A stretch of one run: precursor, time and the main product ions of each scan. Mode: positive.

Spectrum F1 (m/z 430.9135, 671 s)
- [158.928] 0.062
- [158.966] 1.000
- [226.925] 0.114
- [226.952] 0.711
- [429.282] 0.045

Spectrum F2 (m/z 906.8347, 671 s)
- [135.001] 0.068
- [158.964] 0.179
- [226.952] 1.000
- [227.962] 0.054
- [270.984] 0.052
- [294.937] 0.075
- [362.923] 0.311
- [363.927] 0.067
- [430.912] 0.273
- [498.900] 0.093

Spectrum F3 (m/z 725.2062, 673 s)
- [226.952] 0.295
- [453.264] 0.592
- [521.240] 1.000
- [589.231] 0.341
- [590.207] 0.143
- [656.542] 0.148
- [656.595] 0.484
- [657.610] 0.293
- [685.438] 0.229
- [686.420] 0.178

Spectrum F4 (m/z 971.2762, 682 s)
- [158.964] 0.214
- [226.954] 0.821
- [270.973] 0.085
- [294.934] 0.092
- [359.025] 0.081
- [362.924] 0.393
- [430.838] 0.088
- [430.912] 0.410
- [498.917] 0.099
- [971.280] 1.000

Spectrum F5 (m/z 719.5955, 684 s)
- [158.964] 0.094
- [176.061] 0.065
- [226.952] 0.521
- [294.937] 0.069
- [312.041] 0.117
- [351.193] 0.128
- [351.250] 0.471
- [352.255] 0.124
- [447.908] 0.087
- [719.588] 1.000

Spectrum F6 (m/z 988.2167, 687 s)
- [158.965] 0.092
- [223.056] 0.099
- [226.953] 0.427
- [270.982] 0.097
- [312.044] 0.077
- [357.072] 0.094
- [421.227] 0.071
- [429.085] 0.091
- [670.613] 0.070
- [988.204] 1.000

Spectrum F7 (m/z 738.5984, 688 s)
- [158.959] 0.112
- [226.950] 0.285
- [270.975] 0.045
- [538.204] 0.042
- [670.611] 1.000
- [671.620] 0.282
- [672.557] 0.086
- [672.631] 0.105
- [735.487] 0.046

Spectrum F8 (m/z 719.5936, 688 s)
- [158.965] 0.051
- [226.951] 0.163
- [243.946] 0.044
- [351.249] 1.000
- [352.254] 0.119
- [719.588] 0.519

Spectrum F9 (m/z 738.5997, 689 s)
- [158.950] 0.062
- [158.964] 0.096
- [226.933] 0.093
- [226.955] 0.198
- [243.941] 0.066
- [670.468] 0.065
- [670.610] 1.000
- [671.615] 0.498
- [672.613] 0.128

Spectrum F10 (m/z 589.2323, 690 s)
- [158.965] 0.093
- [270.972] 0.065
- [451.250] 0.073
- [453.257] 1.000
- [454.264] 0.335
- [455.252] 0.086
- [521.234] 0.281
- [522.244] 0.108
- [587.535] 0.095
- [589.225] 0.074

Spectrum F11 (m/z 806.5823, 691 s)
- [135.005] 0.055
- [158.968] 0.076
- [226.949] 0.115
- [270.978] 0.073
- [521.251] 0.067
- [670.488] 0.100
- [670.604] 1.000
- [671.503] 0.057
- [671.610] 0.353
- [672.614] 0.105

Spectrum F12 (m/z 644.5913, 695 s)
- [170.969] 0.022
- [200.944] 0.019
- [226.962] 0.034
- [236.998] 0.027
- [264.230] 0.031
- [264.265] 0.070
- [282.281] 0.022
- [508.256] 0.020
- [510.273] 0.021
- [644.589] 1.000

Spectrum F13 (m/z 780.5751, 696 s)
- [146.988] 0.057
- [158.962] 0.055
- [226.955] 0.105
- [644.451] 0.065
- [644.596] 1.000
- [645.593] 0.485
- [646.590] 0.152
- [647.599] 0.040

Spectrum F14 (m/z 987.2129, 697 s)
- [158.967] 0.057
- [226.952] 0.177
- [299.064] 0.063
- [355.068] 0.071
- [356.065] 0.045
- [357.070] 0.045
- [359.025] 0.043
- [371.106] 0.063
- [373.093] 0.037
- [987.214] 1.000

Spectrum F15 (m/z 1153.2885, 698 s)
- [226.953] 0.061
- [355.063] 0.051
- [357.068] 0.045
- [474.945] 0.035
- [1151.042] 0.044
- [1151.288] 0.770
- [1153.286] 1.000

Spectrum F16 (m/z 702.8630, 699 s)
- [158.968] 0.296
- [184.068] 0.076
- [226.953] 1.000
- [362.899] 0.069
- [453.258] 0.046
- [521.243] 0.157
- [522.244] 0.044
- [589.235] 0.050

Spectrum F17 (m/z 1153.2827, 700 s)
- [355.068] 0.040
- [1151.283] 0.878
- [1153.282] 1.000

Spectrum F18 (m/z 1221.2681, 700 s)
- [467.100] 0.324
- [541.117] 1.000
- [542.120] 0.697
- [543.118] 0.473
- [615.136] 0.374
- [655.135] 0.424
- [1151.292] 0.401
- [1152.285] 0.463
- [1153.287] 0.475
- [1154.291] 0.340

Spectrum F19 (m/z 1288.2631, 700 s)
- [543.129] 0.139
- [655.132] 0.137
- [1151.276] 0.936
- [1152.281] 0.975
- [1153.112] 0.135
- [1153.287] 1.000
- [1154.287] 0.809
- [1155.280] 0.397
- [1156.266] 0.142
- [1156.306] 0.144

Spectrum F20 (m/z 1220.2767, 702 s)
- [467.101] 0.284
- [541.119] 1.000
- [542.120] 0.466
- [543.119] 0.309
- [615.139] 0.316
- [655.128] 0.326
- [1151.289] 0.384
- [1152.287] 0.436
- [1153.284] 0.388
- [1154.289] 0.310

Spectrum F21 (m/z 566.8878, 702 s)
- [158.968] 0.337
- [226.952] 1.000
- [362.921] 0.065
- [431.284] 0.077
- [453.259] 0.250
- [454.232] 0.043
- [454.269] 0.138
- [521.244] 0.401
- [522.214] 0.045
- [522.258] 0.153

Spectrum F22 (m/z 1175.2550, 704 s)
- [211.018] 0.130
- [285.032] 0.193
- [467.096] 0.340
- [541.126] 1.000
- [542.116] 0.624
- [543.109] 0.396
- [615.140] 0.207
- [655.090] 0.148
- [655.125] 0.209
- [656.141] 0.162

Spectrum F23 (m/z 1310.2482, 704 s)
- [467.103] 0.229
- [468.104] 0.156
- [541.125] 1.000
- [542.115] 0.553
- [543.125] 0.310
- [615.141] 0.259
- [655.127] 0.380
- [656.139] 0.190
- [657.117] 0.185
- [729.141] 0.184

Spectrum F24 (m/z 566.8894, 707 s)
- [158.962] 0.682
- [226.952] 1.000
- [227.952] 0.131
- [294.949] 0.091
- [431.268] 0.100
- [453.169] 0.074
- [453.257] 0.688
- [454.210] 0.073
- [454.265] 0.109
- [521.241] 0.215

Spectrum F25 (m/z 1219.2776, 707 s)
- [467.106] 0.400
- [541.122] 1.000
- [542.117] 0.542
- [543.118] 0.408
- [615.138] 0.294
- [655.134] 0.421
- [656.120] 0.266
- [1151.282] 0.391
- [1152.284] 0.468
- [1153.276] 0.360

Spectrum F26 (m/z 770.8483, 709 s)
- [135.003] 0.044
- [158.962] 0.140
- [226.951] 1.000
- [227.951] 0.046
- [294.937] 0.085
- [362.926] 0.157
- [430.920] 0.051

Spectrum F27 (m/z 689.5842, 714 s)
- [158.967] 0.144
- [216.919] 0.108
- [319.222] 0.672
- [320.231] 0.128
- [321.239] 1.000
- [322.239] 0.225
- [619.279] 0.295
- [686.445] 0.115
- [687.559] 0.198
- [689.578] 0.542

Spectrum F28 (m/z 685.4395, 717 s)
- [158.972] 0.110
- [226.952] 0.164
- [319.223] 1.000
- [321.200] 0.066
- [321.234] 0.186
- [453.256] 0.065
- [619.275] 0.307
- [620.291] 0.165
- [683.349] 0.055
- [685.444] 0.546

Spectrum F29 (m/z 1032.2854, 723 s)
- [158.966] 0.260
- [216.923] 0.144
- [226.950] 1.000
- [270.979] 0.158
- [294.942] 0.218
- [362.918] 0.114
- [430.891] 0.083
- [430.921] 0.083
- [474.958] 0.108
- [498.903] 0.111

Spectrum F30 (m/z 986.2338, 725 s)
- [158.964] 0.079
- [167.053] 0.041
- [226.952] 0.186
- [239.095] 0.060
- [240.092] 0.036
- [294.934] 0.038
- [359.019] 0.037
- [430.917] 0.042
- [589.243] 0.057
- [986.232] 1.000

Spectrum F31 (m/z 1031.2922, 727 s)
- [158.960] 0.124
- [226.952] 1.000
- [270.972] 0.071
- [294.935] 0.112
- [352.901] 0.074
- [362.913] 0.133
- [420.869] 0.128
- [422.874] 0.064
- [430.906] 0.094
- [488.851] 0.073

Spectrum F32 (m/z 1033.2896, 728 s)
- [216.923] 0.095
- [226.952] 1.000
- [270.972] 0.148
- [294.945] 0.143
- [352.893] 0.182
- [362.928] 0.118
- [420.888] 0.158
- [422.885] 0.091
- [430.917] 0.169
- [488.880] 0.094

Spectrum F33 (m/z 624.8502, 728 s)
- [158.965] 0.244
- [200.954] 0.093
- [216.925] 0.214
- [218.917] 0.130
- [226.951] 0.311
- [477.995] 0.068
- [540.008] 0.162
- [560.249] 0.070
- [622.030] 1.000
- [623.043] 0.155

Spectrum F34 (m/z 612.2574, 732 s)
- [134.994] 0.047
- [158.962] 0.075
- [200.952] 0.329
- [226.956] 0.097
- [542.255] 0.106
- [543.218] 0.049
- [544.177] 0.073
- [544.267] 1.000
- [545.270] 0.307
- [546.273] 0.087

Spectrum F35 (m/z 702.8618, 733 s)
- [158.964] 0.218
- [184.073] 0.384
- [226.951] 1.000
- [294.937] 0.049
- [362.925] 0.102
- [430.917] 0.050

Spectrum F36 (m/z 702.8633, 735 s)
- [158.963] 0.208
- [184.074] 0.311
- [226.951] 1.000
- [227.953] 0.042
- [294.932] 0.043
- [362.924] 0.100
- [430.910] 0.040

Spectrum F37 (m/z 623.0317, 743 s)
- [393.971] 0.232
- [413.970] 0.131
- [415.973] 0.151
- [455.988] 0.280
- [475.995] 0.304
- [477.988] 0.419
- [540.010] 0.924
- [541.014] 0.132
- [558.013] 0.298
- [623.029] 1.000

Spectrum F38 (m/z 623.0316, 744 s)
- [331.953] 0.144
- [393.974] 0.187
- [413.974] 0.176
- [415.974] 0.199
- [455.986] 0.182
- [475.979] 0.163
- [477.987] 0.428
- [540.007] 1.000
- [558.024] 0.393
- [623.028] 0.988

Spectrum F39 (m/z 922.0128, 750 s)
- [301.130] 0.177
- [302.133] 0.052
- [302.159] 0.039
- [511.219] 0.038
- [768.994] 0.049
- [786.513] 0.040
- [922.011] 1.000

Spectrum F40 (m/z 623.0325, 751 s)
- [393.965] 0.235
- [413.976] 0.186
- [415.973] 0.206
- [455.988] 0.232
- [475.992] 0.246
- [477.987] 0.420
- [540.005] 1.000
- [541.005] 0.153
- [558.017] 0.346
- [623.033] 0.997

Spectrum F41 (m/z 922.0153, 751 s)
- [236.922] 0.036
- [301.141] 0.217
- [302.141] 0.064
- [622.041] 0.045
- [653.155] 0.043
- [712.141] 0.038
- [736.975] 0.036
- [789.995] 0.052
- [826.857] 0.049
- [922.011] 1.000

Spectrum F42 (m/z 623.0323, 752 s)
- [393.972] 0.253
- [413.978] 0.183
- [415.976] 0.145
- [455.985] 0.216
- [475.993] 0.256
- [477.990] 0.468
- [540.004] 1.000
- [541.009] 0.117
- [558.015] 0.381
- [623.032] 0.993

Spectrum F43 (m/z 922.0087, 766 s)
- [146.977] 0.022
- [301.114] 0.053
- [301.143] 0.130
- [302.143] 0.047
- [621.978] 0.046
- [622.036] 0.028
- [644.015] 0.022
- [789.973] 0.030
- [790.017] 0.029
- [922.015] 1.000

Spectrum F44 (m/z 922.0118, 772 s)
- [256.962] 0.020
- [301.102] 0.032
- [301.138] 0.110
- [302.143] 0.032
- [477.485] 0.020
- [572.983] 0.022
- [622.039] 0.025
- [677.993] 0.029
- [789.974] 0.024
- [922.016] 1.000

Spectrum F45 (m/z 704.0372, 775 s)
- [185.119] 0.053
- [359.032] 0.057
- [515.268] 0.053
- [539.985] 0.067
- [643.895] 0.087
- [643.951] 0.280
- [644.010] 1.000
- [644.990] 0.162
- [648.870] 0.070

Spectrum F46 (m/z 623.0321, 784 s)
- [331.953] 0.145
- [393.968] 0.232
- [413.980] 0.158
- [415.973] 0.171
- [455.990] 0.218
- [475.991] 0.252
- [477.991] 0.396
- [540.006] 0.999
- [558.016] 0.314
- [623.033] 1.000

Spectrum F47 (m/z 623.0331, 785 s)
- [393.970] 0.275
- [413.979] 0.163
- [415.972] 0.169
- [455.987] 0.221
- [475.994] 0.229
- [477.990] 0.425
- [540.005] 1.000
- [541.006] 0.144
- [558.017] 0.347
- [623.032] 0.985

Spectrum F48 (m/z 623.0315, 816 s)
- [393.970] 0.227
- [413.976] 0.179
- [415.970] 0.153
- [455.988] 0.206
- [475.993] 0.261
- [477.990] 0.406
- [540.006] 1.000
- [541.014] 0.106
- [558.017] 0.350
- [623.032] 0.842

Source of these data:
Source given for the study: animalia
MS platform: maXis
Preparation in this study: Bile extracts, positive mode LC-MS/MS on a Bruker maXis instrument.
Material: bile
Method: positive mode LC-MS/MS, maXis
Project: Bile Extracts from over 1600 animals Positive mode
